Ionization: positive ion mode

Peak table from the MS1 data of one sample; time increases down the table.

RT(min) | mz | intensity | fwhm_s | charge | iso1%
14.88 | 285.920 | 1.0e1 | 4 | - | -
14.89 | 245.883 | 2.5e1 | 5 | - | -
14.89 | 144.981 | 2.2e1 | 6 | - | -
14.89 | 242.889 | 1.7e1 | 6 | - | -
14.89 | 269.103 | 1.6e1 | 4 | - | -
14.90 | 453.781 | 2.5e1 | 4 | - | -
14.90 | 540.559 | 2.0e1 | 8 | - | -
14.90 | 620.615 | 1.9e1 | 9 | - | -
14.90 | 520.496 | 1.9e1 | 4 | - | -
14.90 | 608.625 | 1.3e1 | 4 | - | -
14.90 | 614.560 | 1.0e1 | 4 | - | -
14.91 | 508.275 | 2.1e1 | 8 | - | -
14.91 | 494.468 | 1.9e1 | 4 | - | -
14.91 | 538.209 | 1.8e1 | 4 | - | -
14.91 | 512.518 | 1.7e1 | 4 | - | -
14.91 | 167.987 | 1.1e1 | 5 | - | -
14.91 | 389.821 | 1.1e1 | 5 | - | -
14.91 | 291.611 | 1.0e1 | 3 | - | -
14.91 | 102.126 | 9.1e0 | 5 | - | -
14.92 | 282.280 | 3.2e1 | 5 | - | -
14.92 | 548.521 | 2.3e1 | 5 | - | -
14.92 | 639.138 | 1.8e1 | 4 | - | -
14.92 | 558.496 | 1.2e1 | 5 | - | -
14.92 | 641.121 | 1.1e1 | 6 | - | -
14.92 | 112.964 | 9.4e0 | 4 | - | -
14.93 | 538.531 | 2.5e1 | 7 | - | -
14.93 | 566.570 | 2.4e1 | 5 | 1 | 55
14.93 | 590.567 | 2.1e1 | 9 | - | -
14.93 | 523.514 | 1.6e1 | 7 | - | -
14.93 | 109.519 | 9.1e0 | 6 | - | -
14.93 | 564.549 | 2.0e1 | 4 | - | -
14.93 | 536.182 | 1.6e1 | 5 | - | -
14.93 | 449.274 | 1.3e1 | 3 | - | -
14.94 | 284.913 | 3.8e1 | 6 | - | -
14.94 | 300.978 | 2.2e1 | 4 | - | -
14.94 | 636.650 | 1.5e1 | 4 | - | -
14.95 | 586.543 | 1.5e1 | 5 | - | -
14.95 | 715.197 | 1.4e1 | 4 | - | -
14.95 | 478.436 | 1.1e1 | 10 | - | -
14.95 | 112.688 | 1.1e1 | 5 | - | -
14.95 | 500.523 | 9.1e0 | 6 | - | -
14.95 | 188.977 | 9.1e0 | 5 | - | -
14.96 | 604.581 | 2.2e1 | 12 | - | -
14.96 | 529.240 | 1.8e1 | 3 | - | -
14.96 | 566.555 | 1.6e1 | 4 | - | -
14.96 | 109.023 | 1.2e1 | 5 | - | -
14.96 | 607.612 | 9.6e0 | 6 | - | -
14.97 | 550.538 | 2.6e1 | 9 | - | -
14.97 | 508.490 | 2.1e1 | 3 | - | -
14.97 | 582.594 | 2.0e1 | 4 | - | -
14.97 | 256.913 | 1.8e1 | 13 | - | -
14.97 | 647.444 | 1.4e1 | 6 | - | -
14.97 | 113.521 | 1.1e1 | 3 | - | -
14.98 | 510.501 | 2.7e1 | 3 | - | -
14.98 | 156.987 | 2.4e1 | 4 | - | -
14.98 | 258.891 | 2.0e1 | 8 | - | -
14.98 | 521.493 | 1.1e1 | 13 | - | -
14.98 | 102.506 | 9.1e0 | 6 | - | -
14.98 | 598.461 | 2.4e1 | 6 | - | -
14.98 | 467.280 | 2.1e1 | 4 | - | -
14.98 | 246.878 | 2.0e1 | 5 | - | -
14.98 | 183.969 | 1.7e1 | 3 | - | -
14.99 | 552.553 | 2.5e1 | 9 | - | -
14.99 | 466.262 | 1.3e1 | 4 | - | -
14.99 | 660.630 | 1.0e1 | 4 | - | -
14.99 | 229.141 | 9.1e0 | 4 | - | -
15.00 | 526.534 | 2.1e1 | 12 | - | -
15.00 | 554.572 | 2.0e1 | 2 | - | -
15.00 | 484.488 | 1.9e1 | 4 | - | -
15.00 | 291.890 | 1.2e1 | 8 | - | -
15.00 | 103.958 | 1.1e1 | 8 | - | -
15.00 | 614.585 | 1.0e1 | 5 | - | -
15.01 | 512.510 | 2.2e1 | 3 | - | -
15.01 | 466.430 | 1.6e1 | 4 | - | -
15.01 | 213.885 | 1.4e1 | 10 | - | -
15.01 | 561.525 | 1.3e1 | 9 | - | -
15.01 | 630.592 | 1.2e1 | 4 | - | -
15.01 | 593.598 | 1.0e1 | 3 | - | -
15.02 | 110.521 | 2.7e1 | 5 | - | -
15.02 | 578.553 | 2.1e1 | 3 | - | -
15.02 | 114.964 | 1.2e1 | 3 | - | -
15.03 | 112.966 | 2.4e1 | 5 | - | -
15.03 | 580.575 | 2.4e1 | 7 | - | -
15.03 | 494.466 | 2.4e1 | 4 | 3 | 89
15.03 | 178.994 | 1.8e1 | 7 | - | -
15.03 | 642.478 | 1.8e1 | 5 | - | -
15.03 | 101.963 | 1.5e1 | 10 | - | -
15.03 | 497.485 | 1.3e1 | 6 | - | -
15.03 | 456.461 | 1.3e1 | 3 | - | -
15.03 | 224.993 | 1.2e1 | 6 | - | -
15.03 | 182.190 | 9.2e0 | 5 | - | -
15.04 | 144.986 | 4.6e1 | 12 | - | -
15.04 | 245.880 | 3.4e1 | 10 | - | -
15.04 | 532.482 | 2.8e1 | 4 | - | -
15.04 | 604.571 | 2.4e1 | 4 | - | -
15.04 | 300.982 | 2.3e1 | 6 | - | -
15.04 | 510.495 | 2.3e1 | 3 | - | -
15.04 | 634.637 | 2.0e1 | 7 | - | -
15.04 | 550.525 | 2.0e1 | 4 | - | -
15.04 | 580.203 | 1.7e1 | 4 | - | -
